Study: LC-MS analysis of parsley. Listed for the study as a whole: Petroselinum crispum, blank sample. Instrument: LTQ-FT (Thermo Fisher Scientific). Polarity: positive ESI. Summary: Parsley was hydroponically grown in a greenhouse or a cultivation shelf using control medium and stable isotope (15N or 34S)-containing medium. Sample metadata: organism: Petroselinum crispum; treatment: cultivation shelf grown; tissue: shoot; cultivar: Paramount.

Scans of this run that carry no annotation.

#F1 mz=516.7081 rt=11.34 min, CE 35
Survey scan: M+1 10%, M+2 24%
strong (>30%): 470.7155
medium (5-30%): 432.7591

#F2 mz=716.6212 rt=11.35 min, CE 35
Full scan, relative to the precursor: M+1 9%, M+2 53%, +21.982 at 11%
strong (>30%): 632.6255 670.5692
medium (5-30%): 548.6599 586.5475 631.9182
weak (<5%): 464.7717 547.4900 698.6796

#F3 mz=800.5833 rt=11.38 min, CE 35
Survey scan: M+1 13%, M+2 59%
strong (>30%): 716.3965
medium (5-30%): 758.4402
weak (<5%): 632.8095 635.0098 714.8519

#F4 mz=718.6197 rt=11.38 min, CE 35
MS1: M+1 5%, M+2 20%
strong (>30%): 634.6028 672.5859
medium (5-30%): 550.6999 588.5726 632.4587 633.5904 671.6448
weak (<5%): 549.5961 670.8148

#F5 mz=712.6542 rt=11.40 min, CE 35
strong (>30%): 542.5541 543.5639 544.6465 627.6312 628.5545
medium (5-30%): 458.7662 459.9078 626.4468 665.9545 666.6376 689.4189
weak (<5%): 456.5289 651.5441

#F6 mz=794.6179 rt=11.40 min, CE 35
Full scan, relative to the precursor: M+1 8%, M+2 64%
strong (>30%): 542.6112 626.4050 710.5418
medium (5-30%): 458.6813 709.8936
weak (<5%): 290.9088 748.5474

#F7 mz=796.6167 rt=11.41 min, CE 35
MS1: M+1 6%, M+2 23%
strong (>30%): 542.5497 544.7472 628.5102 711.6827 712.5295
medium (5-30%): 460.6760 543.9717 626.4478 627.5847 710.3600 750.5101
weak (<5%): 290.8986 292.8892 541.9313 666.6590

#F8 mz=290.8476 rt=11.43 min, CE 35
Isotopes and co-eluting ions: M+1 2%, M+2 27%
strong (>30%): 206.7881
weak (<5%): 122.9071

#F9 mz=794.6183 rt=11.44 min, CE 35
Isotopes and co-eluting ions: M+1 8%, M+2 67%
strong (>30%): 542.5358 626.3873 710.3936
medium (5-30%): 458.5493 709.6438
weak (<5%): 290.8372

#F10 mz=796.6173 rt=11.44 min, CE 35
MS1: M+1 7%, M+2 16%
strong (>30%): 542.5543 543.8378 544.6862 628.5999 711.8023 712.4714
medium (5-30%): 458.7583 460.7001 626.6078 627.7275 709.9043 710.7803
weak (<5%): 290.7491 291.9142 460.0423

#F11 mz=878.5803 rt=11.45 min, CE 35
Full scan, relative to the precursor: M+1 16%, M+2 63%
strong (>30%): 709.9426 742.2194 794.4882

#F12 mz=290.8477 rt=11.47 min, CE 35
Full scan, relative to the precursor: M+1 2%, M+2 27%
strong (>30%): 206.7772
weak (<5%): 122.8863

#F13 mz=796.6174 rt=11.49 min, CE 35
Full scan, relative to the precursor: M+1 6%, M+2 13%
strong (>30%): 542.5195 543.7938 544.6820 627.4594 628.4944 711.6151 712.5283
medium (5-30%): 626.3093 710.4016
weak (<5%): 290.7372 709.4433

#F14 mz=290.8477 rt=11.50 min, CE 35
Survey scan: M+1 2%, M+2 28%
strong (>30%): 206.8058
weak (<5%): 122.9235

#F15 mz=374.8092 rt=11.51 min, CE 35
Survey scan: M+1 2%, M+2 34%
strong (>30%): 290.7614

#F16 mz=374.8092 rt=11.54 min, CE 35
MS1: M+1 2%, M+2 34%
strong (>30%): 290.7723

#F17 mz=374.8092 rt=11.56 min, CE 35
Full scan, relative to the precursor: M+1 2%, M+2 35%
strong (>30%): 290.8478

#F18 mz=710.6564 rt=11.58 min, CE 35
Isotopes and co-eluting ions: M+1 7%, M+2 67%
strong (>30%): 542.5271 626.6125
medium (5-30%): 290.8480 625.7197
weak (<5%): 541.0062

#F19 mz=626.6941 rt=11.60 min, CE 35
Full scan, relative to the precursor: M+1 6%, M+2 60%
strong (>30%): 542.5948
medium (5-30%): 458.7008

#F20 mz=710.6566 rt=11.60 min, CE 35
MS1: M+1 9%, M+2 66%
strong (>30%): 542.5809
medium (5-30%): 458.6592 625.8160 626.7243
weak (<5%): 290.7740 541.2731 625.0026 664.0486

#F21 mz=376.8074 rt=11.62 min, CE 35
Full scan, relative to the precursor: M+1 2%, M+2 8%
strong (>30%): 292.7780
medium (5-30%): 290.8160
weak (<5%): 209.0354

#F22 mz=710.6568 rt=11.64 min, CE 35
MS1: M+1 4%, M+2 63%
strong (>30%): 542.5143 626.6187
medium (5-30%): 624.7441 625.7061
weak (<5%): 290.8985 540.9295 573.6222 663.7455 664.7680

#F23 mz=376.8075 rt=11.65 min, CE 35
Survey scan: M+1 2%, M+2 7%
strong (>30%): 292.8783
medium (5-30%): 290.8513
weak (<5%): 209.0115

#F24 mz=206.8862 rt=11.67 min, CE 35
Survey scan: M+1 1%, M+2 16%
strong (>30%): 162.8055
medium (5-30%): 175.0959 178.1509 188.2133 189.1128

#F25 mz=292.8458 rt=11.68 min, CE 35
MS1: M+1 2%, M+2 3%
strong (>30%): 208.8652
medium (5-30%): 206.8209
weak (<5%): 230.9769

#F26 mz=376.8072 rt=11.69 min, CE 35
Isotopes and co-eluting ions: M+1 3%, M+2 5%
strong (>30%): 292.8260
medium (5-30%): 209.0143 290.8572
weak (<5%): 223.0050 225.0227 304.0093

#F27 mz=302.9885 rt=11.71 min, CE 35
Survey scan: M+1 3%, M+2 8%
strong (>30%): 122.9026 231.0385 247.1555 286.1513
medium (5-30%): 224.8849 272.9123 284.1758

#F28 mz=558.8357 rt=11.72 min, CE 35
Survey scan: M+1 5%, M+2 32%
strong (>30%): 390.7935 474.7656
medium (5-30%): 223.0333 306.8857 375.2344 512.6506
weak (<5%): 412.1601

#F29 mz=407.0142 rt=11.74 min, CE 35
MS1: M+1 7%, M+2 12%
strong (>30%): 222.9559
medium (5-30%): 259.9676

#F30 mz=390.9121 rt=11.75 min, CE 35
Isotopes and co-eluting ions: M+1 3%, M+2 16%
strong (>30%): 223.0192 306.8456
medium (5-30%): 207.0079 244.0773 247.9654
weak (<5%): 222.1333 345.0182 373.2478

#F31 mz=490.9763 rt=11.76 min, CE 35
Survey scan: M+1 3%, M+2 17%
strong (>30%): 407.1076
medium (5-30%): 445.2402
weak (<5%): 345.2398 447.1243

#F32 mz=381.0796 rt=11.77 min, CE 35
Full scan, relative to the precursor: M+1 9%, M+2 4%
strong (>30%): 247.8993 336.0508 362.1170
medium (5-30%): 208.9765 222.9803 260.1223 291.1755 320.9651 363.0877
weak (<5%): 195.8804 234.0592 261.0956 319.2055 364.0463

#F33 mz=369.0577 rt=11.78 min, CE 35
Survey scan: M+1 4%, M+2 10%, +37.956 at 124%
strong (>30%): 222.9873
medium (5-30%): 351.1445
weak (<5%): 105.0797 327.2190 350.2293 352.2684

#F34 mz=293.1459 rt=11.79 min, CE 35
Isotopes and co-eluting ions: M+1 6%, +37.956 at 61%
strong (>30%): 146.9439 203.0543 275.1095
medium (5-30%): 134.9959 171.0421 178.9526 182.9686 195.1852 208.8312 220.9976 230.8157 274.1578
weak (<5%): 172.9711 200.8597

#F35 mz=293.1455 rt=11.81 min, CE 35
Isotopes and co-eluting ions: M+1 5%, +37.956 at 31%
strong (>30%): 146.9787 275.1719
medium (5-30%): 130.0937 155.0955 165.0245 195.2026 203.1155 203.9686 208.9625 212.7889 220.8979 225.0952 228.0325 257.2699 264.0454 278.1446
weak (<5%): 97.0406 262.7158

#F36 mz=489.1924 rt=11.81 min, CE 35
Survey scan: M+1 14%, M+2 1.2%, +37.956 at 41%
strong (>30%): 296.8934 317.0070 325.1449 327.9435 338.9819 382.9300 405.9311 429.9990 471.1307 472.3679
medium (5-30%): 212.9486 230.2751 318.0745 343.3844 370.2222 414.7187

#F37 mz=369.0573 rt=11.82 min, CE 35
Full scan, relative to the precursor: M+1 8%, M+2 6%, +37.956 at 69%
strong (>30%): 222.9202
medium (5-30%): 105.0764 350.9264
weak (<5%): 183.9843 184.9321 186.1521 221.8135 310.1417 323.7473 351.6589

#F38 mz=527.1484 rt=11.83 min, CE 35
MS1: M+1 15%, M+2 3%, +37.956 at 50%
strong (>30%): 381.0984 490.9991 509.2474
medium (5-30%): 292.9782 331.2509 347.2362 363.2282 365.1523 375.0813 394.0883 407.9005 420.9804 437.1907 467.3668 468.1230
weak (<5%): 339.0585

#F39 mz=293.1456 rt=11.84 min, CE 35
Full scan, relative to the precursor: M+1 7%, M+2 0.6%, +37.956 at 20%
strong (>30%): 146.9718
medium (5-30%): 194.9854 203.0332 265.0654 275.1230
weak (<5%): 134.0335 135.0965 155.9388 173.0739 181.0071 184.2154 221.0183 236.9446 263.0765

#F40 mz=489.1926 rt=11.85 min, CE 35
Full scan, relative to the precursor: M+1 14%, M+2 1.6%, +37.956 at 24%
strong (>30%): 258.9513 266.9235 313.1259 342.8277 356.2021 374.2298 377.4436 443.3260 453.3064 471.0859
medium (5-30%): 354.7999 369.2944 391.3444 410.0437

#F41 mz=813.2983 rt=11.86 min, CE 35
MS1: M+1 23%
strong (>30%): 471.0676 556.2014 666.3499 675.2023 714.9924 745.7643
medium (5-30%): 678.1552

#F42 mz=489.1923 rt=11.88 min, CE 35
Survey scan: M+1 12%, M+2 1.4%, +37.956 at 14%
strong (>30%): 313.1431 343.1335
medium (5-30%): 259.2352 353.1620 356.3676 374.2063 391.1092 443.0367 444.8793 453.5302 471.3017

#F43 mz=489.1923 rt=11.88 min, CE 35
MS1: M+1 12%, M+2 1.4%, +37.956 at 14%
strong (>30%): 148.1068 392.2572 472.5021
medium (5-30%): 428.3178 473.1499

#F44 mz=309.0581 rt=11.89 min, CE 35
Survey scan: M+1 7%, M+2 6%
strong (>30%): 204.0689
medium (5-30%): 125.9827 186.0294 291.0712
weak (<5%): 106.0012 219.1495 263.0316 265.0361 290.2034

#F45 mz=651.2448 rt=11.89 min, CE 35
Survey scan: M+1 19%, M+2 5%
strong (>30%): 503.8998 505.0711 552.8544 561.0882
medium (5-30%): 183.9985 222.1652 398.8577 401.0925 414.9391 430.4177 443.2855 447.2073 467.2942 519.0140 525.9701 531.2917 553.6833 562.9921 568.4943 604.0024 604.8344 632.1004

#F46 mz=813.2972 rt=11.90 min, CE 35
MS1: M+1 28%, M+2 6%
strong (>30%): 715.0488 795.0516
medium (5-30%): 592.0154 603.0665 611.9803 627.1366 666.7974 706.5391

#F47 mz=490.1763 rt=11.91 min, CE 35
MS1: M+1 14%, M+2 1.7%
strong (>30%): 147.9602
medium (5-30%): 314.1895 343.1227 387.1179 460.2915 472.2708

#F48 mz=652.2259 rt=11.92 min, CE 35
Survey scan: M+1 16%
strong (>30%): 324.9361
medium (5-30%): 472.2071 486.9451 505.1274 554.2669 633.9576
weak (<5%): 288.8580 306.9637 496.0935 553.3930 631.9620

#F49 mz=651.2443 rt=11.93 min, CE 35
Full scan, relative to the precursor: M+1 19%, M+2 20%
strong (>30%): 515.8909 553.0815
medium (5-30%): 338.8796 357.0760 380.1434 439.2731 453.1298 485.2076 500.4515 503.9199 504.8862 514.8950 531.3422 549.0413 561.1255 591.2521 615.0497 632.5085 633.1885
weak (<5%): 517.8640

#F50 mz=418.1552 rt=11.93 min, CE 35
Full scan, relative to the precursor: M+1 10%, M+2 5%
strong (>30%): 147.9854
medium (5-30%): 130.0484 174.9868 247.8912 256.0066 319.6876 330.1170 355.9368 358.0863 399.2925 399.9633
weak (<5%): 137.1615 197.1450 255.1407 344.7568 359.0221 375.1646 384.0571 401.3127

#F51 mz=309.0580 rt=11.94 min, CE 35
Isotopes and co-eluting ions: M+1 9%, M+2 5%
strong (>30%): 204.0971
medium (5-30%): 125.9705 185.9026 291.1101

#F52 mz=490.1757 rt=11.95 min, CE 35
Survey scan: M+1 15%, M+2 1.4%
strong (>30%): 148.0146
medium (5-30%): 392.1352 472.4041
weak (<5%): 267.1294 375.4394

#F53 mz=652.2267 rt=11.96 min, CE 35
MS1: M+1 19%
strong (>30%): 324.9594
medium (5-30%): 288.8617 343.0128 486.8976 553.8256 634.2853
weak (<5%): 258.9305 309.2784 469.7640 504.8807 614.1483

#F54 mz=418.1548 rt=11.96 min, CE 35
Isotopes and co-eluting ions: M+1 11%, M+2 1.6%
strong (>30%): 148.0058
medium (5-30%): 129.9311 320.0089 328.0269 400.4076
weak (<5%): 256.2441 272.0656 282.9362 328.9348 341.3864 382.0526 382.6582

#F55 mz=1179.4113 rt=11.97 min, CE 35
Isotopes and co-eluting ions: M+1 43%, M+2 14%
strong (>30%): 870.0728 1032.4542
medium (5-30%): 851.7448 982.8904 1064.7294

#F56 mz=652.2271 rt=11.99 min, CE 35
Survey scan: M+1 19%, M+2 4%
strong (>30%): 325.0355 486.7750
medium (5-30%): 288.9076 324.2519 342.8318 634.3190
weak (<5%): 271.2642 306.9353 310.0193 472.0737 505.1682 554.0831

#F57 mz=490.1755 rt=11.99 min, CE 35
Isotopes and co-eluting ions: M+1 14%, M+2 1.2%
strong (>30%): 148.0506
medium (5-30%): 183.0502
weak (<5%): 344.7441 394.6706 473.1814 474.9512

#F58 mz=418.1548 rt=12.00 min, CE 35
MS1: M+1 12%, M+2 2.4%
strong (>30%): 147.9987
medium (5-30%): 130.0115 343.3042 381.9649
weak (<5%): 320.1705 400.4674

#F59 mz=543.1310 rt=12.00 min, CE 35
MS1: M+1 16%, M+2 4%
strong (>30%): 363.0953 381.2148
medium (5-30%): 395.9622 445.0428 524.5673 525.2935
weak (<5%): 385.2312 408.6957 410.4153 483.2188 499.0170

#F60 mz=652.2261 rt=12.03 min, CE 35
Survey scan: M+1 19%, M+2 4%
strong (>30%): 324.9838
medium (5-30%): 472.0922 486.9763 505.0753 554.9171
weak (<5%): 270.7085 342.7587 536.3259 634.1995

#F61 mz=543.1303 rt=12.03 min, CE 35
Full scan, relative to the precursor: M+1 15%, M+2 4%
strong (>30%): 363.1483 381.2130
medium (5-30%): 396.1138 525.2515
weak (<5%): 445.1272 524.2524

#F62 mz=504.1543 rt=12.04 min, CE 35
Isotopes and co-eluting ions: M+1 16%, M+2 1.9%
strong (>30%): 486.0961
medium (5-30%): 148.0415 174.8098 227.2213 312.0811 316.8754 335.2308 353.1753 369.1728 387.1169 485.1227

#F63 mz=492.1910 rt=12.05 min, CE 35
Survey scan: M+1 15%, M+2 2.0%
strong (>30%): 147.9756
medium (5-30%): 183.1020
weak (<5%): 344.9561
